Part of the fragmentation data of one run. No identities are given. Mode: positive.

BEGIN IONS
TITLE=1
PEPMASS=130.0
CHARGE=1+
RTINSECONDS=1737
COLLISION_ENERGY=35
83.8 299
101.9 8
129.8 999
END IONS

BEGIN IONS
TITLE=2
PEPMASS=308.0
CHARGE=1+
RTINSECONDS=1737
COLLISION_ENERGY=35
174.9 32
178.9 8
180.0 14
201.9 100
208.1 28
209.1 37
238.0 9
244.0 475
245.0 69
262.1 14
262.9 18
265.9 386
273.0 23
279.9 809
281.0 27
289.5 22
290.1 58
291.1 24
308.0 999
END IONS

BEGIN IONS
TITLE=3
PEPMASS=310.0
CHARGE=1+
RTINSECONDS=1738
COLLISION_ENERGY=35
113.9 36
201.8 55
203.8 81
208.0 29
209.0 18
210.0 13
210.9 18
225.1 14
239.8 13
244.0 165
245.3 49
245.9 331
247.1 42
264.1 13
267.8 395
268.9 24
274.3 13
280.0 12
281.9 984
282.8 14
292.0 86
309.9 999
END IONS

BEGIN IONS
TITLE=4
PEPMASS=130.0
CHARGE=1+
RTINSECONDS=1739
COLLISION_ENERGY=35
83.8 303
101.9 10
111.9 5
129.8 999
END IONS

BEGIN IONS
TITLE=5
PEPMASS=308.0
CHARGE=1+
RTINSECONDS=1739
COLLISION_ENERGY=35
174.7 17
180.0 15
201.9 122
208.0 28
208.9 54
216.0 14
223.0 11
243.9 555
245.1 92
262.0 10
265.8 427
267.0 10
271.7 15
273.1 9
279.9 889
280.9 27
289.4 11
290.1 68
291.1 19
307.9 999
END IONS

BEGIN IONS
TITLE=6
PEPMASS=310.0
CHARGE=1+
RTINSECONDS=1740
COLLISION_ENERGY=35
113.9 27
176.8 17
179.9 13
201.9 28
203.9 91
208.0 21
208.9 36
210.1 20
211.0 18
239.9 12
244.0 126
244.9 17
245.9 329
246.9 52
265.1 15
267.8 399
268.9 12
282.0 921
282.9 15
291.5 11
292.1 67
309.9 999
END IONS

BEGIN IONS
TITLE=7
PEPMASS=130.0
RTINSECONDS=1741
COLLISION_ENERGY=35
83.8 312
112.0 5
129.8 999
END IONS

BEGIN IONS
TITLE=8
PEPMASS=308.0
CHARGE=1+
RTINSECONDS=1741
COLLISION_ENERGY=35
105.9 10
175.0 17
178.8 11
180.0 10
201.8 111
208.0 27
209.0 41
239.9 10
243.9 487
245.0 79
262.0 12
263.0 18
265.8 367
272.5 16
279.9 947
280.9 15
290.0 70
291.0 36
307.9 999
END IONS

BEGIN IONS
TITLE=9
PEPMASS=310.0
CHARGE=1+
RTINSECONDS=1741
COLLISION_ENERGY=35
113.9 23
175.0 15
177.0 13
202.0 31
203.9 101
208.0 36
209.0 38
211.1 13
244.0 141
245.1 28
246.0 313
247.0 35
252.1 10
264.2 11
265.0 13
267.9 393
268.9 23
274.0 11
281.9 881
282.9 18
292.0 75
310.0 999
END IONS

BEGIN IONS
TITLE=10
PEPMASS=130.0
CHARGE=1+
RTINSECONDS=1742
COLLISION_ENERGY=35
83.8 307
101.9 7
111.9 5
112.9 4
129.8 999
END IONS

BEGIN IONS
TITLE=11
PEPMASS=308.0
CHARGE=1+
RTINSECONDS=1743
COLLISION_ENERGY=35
134.0 11
164.0 9
174.9 29
180.0 19
201.8 123
208.0 41
209.0 61
237.9 11
244.0 457
245.1 76
262.2 12
265.8 411
266.8 11
272.2 13
279.9 844
280.9 16
290.0 69
291.0 37
307.9 999
END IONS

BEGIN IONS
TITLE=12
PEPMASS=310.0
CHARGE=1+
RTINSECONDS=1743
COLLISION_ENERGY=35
113.9 40
176.8 19
179.9 11
201.9 35
203.8 80
208.0 21
208.9 27
210.0 19
211.1 16
217.9 11
224.8 13
243.9 177
245.3 37
246.0 346
247.1 42
264.9 25
267.9 432
269.0 15
281.9 999
292.0 62
293.1 22
309.9 983
END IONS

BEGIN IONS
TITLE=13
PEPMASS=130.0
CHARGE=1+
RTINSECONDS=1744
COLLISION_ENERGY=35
83.8 291
101.9 7
112.0 5
112.9 3
129.8 999
END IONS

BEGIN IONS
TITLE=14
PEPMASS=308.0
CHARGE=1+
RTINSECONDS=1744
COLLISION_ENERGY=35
174.9 27
201.9 110
207.9 36
208.9 48
215.9 11
222.9 16
237.6 14
240.0 12
243.9 497
245.1 76
262.8 20
265.9 360
266.9 13
279.9 905
280.8 19
290.0 60
291.0 33
307.9 999
END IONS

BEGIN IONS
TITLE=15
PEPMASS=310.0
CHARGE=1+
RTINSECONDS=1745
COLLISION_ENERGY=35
114.0 25
176.8 17
180.0 21
201.9 35
203.9 83
207.8 28
209.0 36
210.1 12
211.0 19
239.9 15
243.9 177
245.2 42
245.9 265
247.0 53
251.8 13
265.1 15
267.8 367
268.9 13
281.8 999
292.0 92
310.0 979
END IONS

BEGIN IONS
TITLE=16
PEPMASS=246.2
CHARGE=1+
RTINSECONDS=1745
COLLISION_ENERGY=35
142.0 65
157.0 17
200.1 80
229.0 999
246.1 33
END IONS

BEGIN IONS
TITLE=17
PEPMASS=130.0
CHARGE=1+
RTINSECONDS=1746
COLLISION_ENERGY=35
83.8 300
101.9 7
111.9 5
112.9 4
129.8 999
END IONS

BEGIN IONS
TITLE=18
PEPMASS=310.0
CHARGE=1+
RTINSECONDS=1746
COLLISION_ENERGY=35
113.9 43
177.0 16
201.9 41
203.8 91
208.1 29
209.0 24
210.0 9
211.1 11
218.0 10
224.9 9
243.9 160
245.9 365
247.0 43
249.9 10
265.0 14
267.8 359
269.0 39
281.9 857
282.9 9
292.1 84
309.9 999
END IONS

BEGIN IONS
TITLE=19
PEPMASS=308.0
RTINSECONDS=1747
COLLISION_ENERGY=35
174.8 20
179.9 21
201.9 132
208.0 41
209.0 32
220.3 10
222.9 15
237.9 23
240.0 10
244.0 484
244.9 66
263.0 12
265.8 448
267.0 12
272.9 13
279.9 885
281.0 19
290.0 95
291.0 20
307.9 999
END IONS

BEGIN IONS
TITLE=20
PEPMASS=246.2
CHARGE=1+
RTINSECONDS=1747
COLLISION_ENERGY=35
142.0 65
157.0 16
200.0 81
229.0 999
246.1 30
END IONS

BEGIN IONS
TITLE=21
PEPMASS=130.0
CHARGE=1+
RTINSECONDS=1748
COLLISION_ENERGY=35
83.8 300
101.9 9
111.9 6
129.9 999
END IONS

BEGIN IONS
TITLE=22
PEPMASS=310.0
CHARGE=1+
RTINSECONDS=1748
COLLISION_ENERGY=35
114.0 28
174.9 11
176.1 10
177.0 13
201.8 51
203.9 95
208.0 18
209.0 14
210.9 21
244.0 179
245.2 28
245.9 318
247.0 45
264.0 10
265.0 20
267.8 371
268.9 22
281.9 907
291.5 17
292.1 78
293.2 26
309.9 999
END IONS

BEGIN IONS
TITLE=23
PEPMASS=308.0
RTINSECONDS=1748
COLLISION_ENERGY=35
174.9 22
178.9 12
179.9 14
201.9 171
208.1 39
209.1 28
238.0 15
243.9 434
244.9 70
262.1 14
265.9 360
272.1 17
272.9 10
279.9 939
281.2 15
289.9 68
291.0 25
308.0 999
END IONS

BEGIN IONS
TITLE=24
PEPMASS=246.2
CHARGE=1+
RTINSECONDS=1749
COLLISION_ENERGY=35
142.0 71
157.1 17
200.0 95
228.4 80
229.0 999
246.0 34
END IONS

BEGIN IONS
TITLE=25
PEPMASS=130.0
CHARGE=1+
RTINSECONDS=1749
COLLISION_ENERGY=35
83.8 287
101.9 7
129.8 999
END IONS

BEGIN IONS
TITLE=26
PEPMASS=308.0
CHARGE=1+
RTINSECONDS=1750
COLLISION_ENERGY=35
174.8 36
179.0 11
202.0 126
208.0 43
209.1 42
223.0 20
233.3 10
237.9 10
244.0 490
244.9 86
248.0 9
263.1 11
265.9 378
267.0 12
279.9 947
281.0 12
290.1 74
291.0 24
307.9 999
END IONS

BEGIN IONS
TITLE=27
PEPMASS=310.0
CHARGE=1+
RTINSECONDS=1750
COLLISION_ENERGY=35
114.0 36
176.8 18
201.8 55
203.9 90
208.0 34
209.1 23
210.0 20
210.9 22
239.9 17
243.9 205
245.9 378
247.0 37
252.0 24
265.0 20
267.9 428
269.0 27
273.9 12
281.9 999
283.0 11
292.1 92
293.2 13
309.9 980
END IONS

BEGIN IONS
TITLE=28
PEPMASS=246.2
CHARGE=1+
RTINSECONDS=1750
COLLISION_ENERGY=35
142.1 57
156.9 13
200.1 79
229.0 999
246.0 40
END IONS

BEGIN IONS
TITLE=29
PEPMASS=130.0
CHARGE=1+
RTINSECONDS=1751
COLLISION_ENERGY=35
83.8 297
101.9 6
129.9 999
END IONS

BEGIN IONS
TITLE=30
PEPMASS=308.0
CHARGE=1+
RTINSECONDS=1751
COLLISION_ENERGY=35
175.0 22
179.1 9
180.0 14
201.8 136
207.9 40
209.0 29
237.9 12
243.9 544
245.0 74
248.0 11
265.8 358
267.0 16
279.9 850
280.9 17
290.0 63
291.0 30
307.9 999
END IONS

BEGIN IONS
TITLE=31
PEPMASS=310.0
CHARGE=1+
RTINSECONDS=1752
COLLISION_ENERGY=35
113.9 25
174.9 15
176.9 12
201.8 52
203.9 108
208.0 20
209.0 31
239.9 11
243.9 173
245.0 44
246.0 337
247.0 60
250.0 11
265.1 11
267.4 45
268.0 363
268.9 28
274.1 10
281.9 902
292.0 100
293.1 9
309.9 999
END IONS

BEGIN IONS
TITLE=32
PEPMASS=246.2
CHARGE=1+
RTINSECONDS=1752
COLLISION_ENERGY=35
142.1 68
157.1 12
200.0 70
228.9 999
246.1 42
END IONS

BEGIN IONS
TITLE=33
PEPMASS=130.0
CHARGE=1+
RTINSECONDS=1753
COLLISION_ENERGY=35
83.8 312
101.9 8
111.9 4
129.8 999
END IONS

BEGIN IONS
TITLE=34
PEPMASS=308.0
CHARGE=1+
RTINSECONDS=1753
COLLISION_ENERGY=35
100.9 9
174.8 15
178.9 9
201.9 137
207.9 36
209.0 49
238.0 13
243.9 496
245.0 60
262.0 9
263.0 9
265.8 325
266.9 10
272.0 19
273.0 12
279.9 870
281.1 25
289.4 14
290.1 49
290.9 26
307.9 999
END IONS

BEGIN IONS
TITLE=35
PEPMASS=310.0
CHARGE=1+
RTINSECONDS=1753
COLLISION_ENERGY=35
114.0 31
201.9 38
203.8 63
208.0 24
209.1 24
210.9 15
224.8 10
243.9 168
245.2 46
246.0 283
247.0 51
264.1 11
267.9 336
269.0 53
281.9 914
286.9 11
292.0 85
293.0 10
309.9 999
END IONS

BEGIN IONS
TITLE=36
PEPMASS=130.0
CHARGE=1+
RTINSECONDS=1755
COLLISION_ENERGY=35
83.8 290
101.9 7
129.8 999
END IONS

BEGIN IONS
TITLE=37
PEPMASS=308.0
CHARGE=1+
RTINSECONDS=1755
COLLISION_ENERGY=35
174.9 18
179.8 20
201.9 121
208.0 42
209.0 40
223.0 14
243.9 507
245.0 73
263.0 10
265.9 412
266.8 18
272.0 10
273.0 16
280.0 888
281.0 13
290.0 79
290.8 27
307.9 999
END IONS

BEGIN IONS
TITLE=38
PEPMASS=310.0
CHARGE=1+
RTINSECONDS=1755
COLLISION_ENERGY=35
113.9 31
176.9 11
201.9 34
203.9 89
208.0 26
209.1 20
210.1 13
211.0 17
241.9 13
244.0 139
245.0 30
246.0 316
247.0 65
252.1 11
265.1 11
267.8 355
269.0 75
281.9 972
282.9 11
292.0 84
293.1 14
310.0 999
END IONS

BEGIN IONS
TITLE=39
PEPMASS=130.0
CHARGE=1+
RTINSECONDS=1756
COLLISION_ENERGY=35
83.8 309
101.9 7
112.0 5
129.8 999
END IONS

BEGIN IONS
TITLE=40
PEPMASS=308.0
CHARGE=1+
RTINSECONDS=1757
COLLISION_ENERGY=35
174.9 37
178.8 15
179.9 14
201.9 147
208.0 34
209.0 47
215.9 12
223.0 18
243.9 529
244.9 67
262.1 10
265.9 405
267.0 18
272.1 13
279.9 931
280.9 32
290.1 78
291.0 10
307.9 999
END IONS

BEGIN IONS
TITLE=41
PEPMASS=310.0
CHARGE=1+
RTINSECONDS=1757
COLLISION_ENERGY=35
113.9 44
176.9 23
180.0 12
201.9 59
203.9 90
208.0 25
209.0 26
210.1 25
210.9 18
240.0 19
244.0 163
245.9 390
247.0 32
265.2 10
267.8 411
268.9 92
281.9 995
286.9 12
292.1 68
293.0 17
309.9 999
END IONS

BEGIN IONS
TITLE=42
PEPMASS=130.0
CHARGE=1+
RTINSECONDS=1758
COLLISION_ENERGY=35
83.8 294
129.8 999
END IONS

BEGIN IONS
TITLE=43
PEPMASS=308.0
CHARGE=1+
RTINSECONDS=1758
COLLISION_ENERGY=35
174.8 19
179.2 14
180.0 22
201.9 120
208.0 33
209.2 42
216.1 16
238.0 10
243.9 538
245.0 75
263.0 17
265.8 381
266.7 18
272.0 10
272.9 16
279.9 900
281.0 27
290.0 75
290.9 34
307.9 999
END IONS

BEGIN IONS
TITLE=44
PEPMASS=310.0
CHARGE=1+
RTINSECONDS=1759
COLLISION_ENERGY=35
113.8 32
176.8 17
180.0 12
201.9 52
203.9 88
208.0 13
209.1 30
210.1 13
211.0 11
224.9 17
244.0 181
245.0 42
245.9 280
247.1 43
264.0 15
267.8 371
269.0 132
281.9 883
282.9 12
287.1 22
292.1 85
309.9 999
END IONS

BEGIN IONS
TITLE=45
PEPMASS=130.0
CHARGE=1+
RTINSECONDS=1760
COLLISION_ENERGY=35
83.8 288
101.9 9
112.0 6
129.8 999
END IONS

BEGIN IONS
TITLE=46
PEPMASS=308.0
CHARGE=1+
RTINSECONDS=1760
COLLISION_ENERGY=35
174.9 31
178.8 15
179.9 11
201.9 132
208.0 38
209.0 33
215.8 15
244.0 485
245.0 68
247.8 12
265.8 387
267.0 14
272.9 15
279.9 989
281.1 18
290.0 91
291.0 18
307.9 999
END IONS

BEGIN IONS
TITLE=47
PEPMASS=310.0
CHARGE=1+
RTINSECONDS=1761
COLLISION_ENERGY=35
113.9 35
174.8 13
176.9 14
180.0 21
201.9 57
204.0 85
208.0 22
208.9 26
209.9 12
239.8 15
244.0 135
244.9 14
245.9 323
247.1 31
267.8 391
269.1 139
281.9 945
286.8 16
291.4 13
292.1 65
293.3 10
309.9 999
END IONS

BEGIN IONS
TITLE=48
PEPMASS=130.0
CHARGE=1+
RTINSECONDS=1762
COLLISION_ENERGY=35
83.8 282
101.9 8
129.8 999
END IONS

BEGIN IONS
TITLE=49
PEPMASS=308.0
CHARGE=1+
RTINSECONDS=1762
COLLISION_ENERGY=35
113.0 10
149.1 10
174.9 31
179.0 9
179.9 10
201.9 142
207.9 43
209.0 45
237.9 20
240.0 11
244.0 456
245.0 74
248.3 10
262.3 12
263.1 13
265.8 326
266.8 13
279.9 904
280.9 13
290.0 77
290.9 18
307.9 999
END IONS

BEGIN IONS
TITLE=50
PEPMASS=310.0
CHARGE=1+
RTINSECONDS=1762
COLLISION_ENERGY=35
114.0 25
177.1 11
181.0 17
202.0 22
203.7 79
208.0 15
209.1 20
210.0 14
211.0 9
225.0 14
244.0 165
245.2 35
246.0 310
247.0 34
265.1 10
267.8 391
269.0 160
281.9 939
283.0 13
286.8 25
292.0 93
309.9 999
END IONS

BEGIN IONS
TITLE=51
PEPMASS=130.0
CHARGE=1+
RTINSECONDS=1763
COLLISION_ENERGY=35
83.8 280
101.9 7
129.8 999
END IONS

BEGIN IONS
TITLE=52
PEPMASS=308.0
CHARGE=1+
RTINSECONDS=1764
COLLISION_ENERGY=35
174.9 31
178.9 16
179.9 14
201.9 129
208.1 38
209.1 43
223.1 10
243.9 491
245.0 73
263.0 12
265.8 380
267.0 23
271.7 13
272.7 12
279.9 850
280.9 27
289.5 13
290.1 77
291.1 12
307.9 999
END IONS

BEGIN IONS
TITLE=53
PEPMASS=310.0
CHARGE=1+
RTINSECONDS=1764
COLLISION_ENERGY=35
113.9 29
176.9 13
181.0 14
201.9 39
203.9 88
207.9 17
209.1 28
211.1 12
243.9 165
245.1 25
246.0 353
247.1 35
264.0 11
265.0 11
267.8 338
268.9 175
281.9 950
282.8 14
286.9 19
291.3 11
292.0 90
309.9 999
END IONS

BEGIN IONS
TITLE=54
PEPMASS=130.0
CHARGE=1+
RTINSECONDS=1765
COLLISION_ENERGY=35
83.8 289
101.9 8
129.8 999
END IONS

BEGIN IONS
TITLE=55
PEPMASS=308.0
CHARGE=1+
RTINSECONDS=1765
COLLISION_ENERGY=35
174.9 25
178.9 19
179.9 12
201.8 123
207.9 32
209.0 34
215.8 13
222.9 12
240.1 10
243.9 484
245.0 65
245.8 9
261.9 13
265.8 369
266.8 9
279.9 849
281.0 19
289.3 12
290.1 67
291.0 19
307.9 999
END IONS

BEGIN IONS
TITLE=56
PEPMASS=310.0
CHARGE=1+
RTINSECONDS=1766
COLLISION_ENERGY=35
113.9 27
176.9 14
180.0 12
202.0 36
203.9 90
208.0 22
209.1 23
210.0 18
243.9 183
245.0 27
245.9 323
246.9 36
251.9 13
265.0 12
267.9 412
269.0 149
274.1 12
281.9 974
286.9 19
291.5 33
292.1 64
309.9 999
END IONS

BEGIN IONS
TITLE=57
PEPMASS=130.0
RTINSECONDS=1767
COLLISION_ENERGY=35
83.8 289
102.0 7
129.9 999
END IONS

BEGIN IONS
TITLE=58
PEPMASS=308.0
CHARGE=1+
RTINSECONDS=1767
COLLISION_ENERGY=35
100.9 9
174.8 27
178.9 15
201.8 126
207.9 31
208.9 40
216.0 16
223.0 16
238.0 10
243.9 523
245.1 98
265.8 421
266.8 11
279.8 884
281.0 44
289.5 14
290.1 91
291.0 23
307.9 999
END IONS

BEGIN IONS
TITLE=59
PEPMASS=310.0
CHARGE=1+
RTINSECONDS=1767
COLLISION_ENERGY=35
113.9 26
176.9 17
201.9 47
203.8 89
207.9 25
208.9 28
210.1 13
211.0 18
239.9 14
244.0 196
245.2 42
245.9 280
246.9 35
264.1 18
265.2 13
267.8 384
269.0 135
281.9 921
287.0 19
291.5 12
292.1 75
309.9 999
END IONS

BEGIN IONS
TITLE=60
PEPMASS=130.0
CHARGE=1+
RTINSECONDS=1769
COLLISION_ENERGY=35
83.8 296
101.9 7
129.8 999
END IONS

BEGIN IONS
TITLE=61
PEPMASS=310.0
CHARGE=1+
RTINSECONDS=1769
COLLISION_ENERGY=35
113.9 26
174.9 12
177.0 24
201.9 49
203.9 80
208.0 22
208.9 22
210.0 13
211.1 14
243.9 154
245.9 317
246.9 40
252.2 12
264.9 13
267.9 395
269.0 133
281.9 849
282.9 19
286.8 11
292.0 79
293.1 18
309.9 999
END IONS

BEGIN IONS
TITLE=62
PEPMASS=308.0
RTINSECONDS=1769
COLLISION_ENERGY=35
105.8 15
174.8 42
178.9 18
179.9 29
201.8 126
208.0 52
209.0 34
215.7 14
226.8 10
237.9 19
243.9 474
245.0 78
262.9 14
265.9 394
267.0 19
272.1 16
279.9 900
281.0 25
290.0 79
291.0 30
307.9 999
END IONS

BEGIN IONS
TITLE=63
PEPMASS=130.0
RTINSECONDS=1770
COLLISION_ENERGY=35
83.8 302
101.9 6
112.0 6
129.8 999
END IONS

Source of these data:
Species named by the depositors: Solanum lycopersicum
Instrument: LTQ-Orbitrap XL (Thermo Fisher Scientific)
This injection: organism: Solanum lycopersicum; tissue: fruit; isolate: KTP001; dev stage: stage 4 fruit
Dataset: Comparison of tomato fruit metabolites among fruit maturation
